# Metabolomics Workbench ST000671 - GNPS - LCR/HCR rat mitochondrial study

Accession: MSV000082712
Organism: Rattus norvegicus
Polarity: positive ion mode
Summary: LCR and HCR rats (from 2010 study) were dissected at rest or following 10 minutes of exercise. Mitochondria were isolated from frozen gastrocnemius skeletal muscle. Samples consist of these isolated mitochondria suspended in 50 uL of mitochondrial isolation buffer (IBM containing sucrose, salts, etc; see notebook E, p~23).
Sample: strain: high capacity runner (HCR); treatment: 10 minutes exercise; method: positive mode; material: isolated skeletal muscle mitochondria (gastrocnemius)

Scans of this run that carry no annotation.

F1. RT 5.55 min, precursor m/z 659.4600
(121.0673,10)
(659.4563,999)

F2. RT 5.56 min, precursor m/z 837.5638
(184.0691,16)
(339.2846,22)
(577.5196,484)
(637.5226,33)
(651.5257,21)
(652.5292,247)
(696.5120,187)
(752.5009,33)
(752.5390,67)
(777.5131,45)
(801.4598,23)
(834.9043,17)
(837.5609,999)

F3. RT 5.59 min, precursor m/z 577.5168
(57.0720,24)
(89.0609,36)
(133.0843,72)
(134.0885,27)
(165.0885,79)
(166.0915,28)
(177.1128,47)
(222.1387,36)
(233.1926,40)
(234.1891,47)
(277.2142,101)
(278.2141,85)
(447.2560,51)
(448.2561,166)
(560.3890,631)
(575.5505,39)
(575.6453,22)
(577.5187,999)

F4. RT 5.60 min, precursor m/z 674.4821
(121.0634,52)
(277.2177,37)
(321.2506,26)
(389.3361,39)
(674.4871,999)

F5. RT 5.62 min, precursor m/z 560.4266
(149.0896,109)
(177.0911,134)
(263.1972,109)
(263.2155,36)
(403.2300,180)
(560.4225,999)

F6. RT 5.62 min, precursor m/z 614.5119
(88.0773,48)
(88.1127,283)
(100.1132,154)
(133.0897,59)
(281.0096,129)
(573.3083,82)
(614.5078,999)

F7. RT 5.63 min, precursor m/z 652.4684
(57.0724,20)
(87.0452,10)
(102.1306,19)
(123.1154,13)
(147.0852,13)
(159.1199,11)
(177.1262,13)
(233.1902,13)
(277.2177,29)
(341.3079,16)
(555.3431,25)
(649.4576,11)
(650.3589,15)
(650.4022,18)
(652.4717,999)

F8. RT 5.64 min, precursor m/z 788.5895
(184.0709,45)
(603.5347,47)
(647.5040,999)
(730.5371,426)
(788.5870,84)

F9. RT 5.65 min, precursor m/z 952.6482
(277.2128,14)
(327.2864,181)
(333.2742,45)
(609.3259,167)
(609.3584,20)
(675.5220,32)
(892.5345,12)
(935.6014,70)
(935.6373,25)
(935.6827,38)
(952.6611,999)

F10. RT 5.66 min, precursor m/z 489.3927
(149.0906,18)
(177.0874,38)
(177.1090,51)
(278.2049,112)
(360.2157,55)
(429.3751,579)
(472.3371,413)
(489.3924,999)

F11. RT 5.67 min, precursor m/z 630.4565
(57.0707,8)
(57.0752,7)
(113.1323,6)
(121.0639,11)
(135.0837,12)
(147.0821,6)
(165.0885,13)
(165.0963,7)
(191.1176,7)
(233.1919,20)
(235.1317,6)
(277.2180,17)
(303.2360,10)
(389.3430,8)
(419.2282,5)
(453.7577,14)
(509.8205,6)
(510.3146,6)
(574.4114,19)
(628.4592,7)
(630.4548,999)

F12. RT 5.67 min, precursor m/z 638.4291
(223.0486,41)
(279.1118,52)
(335.1739,47)
(453.1217,73)
(509.1835,260)
(565.2507,190)
(621.3112,999)
(638.4326,189)
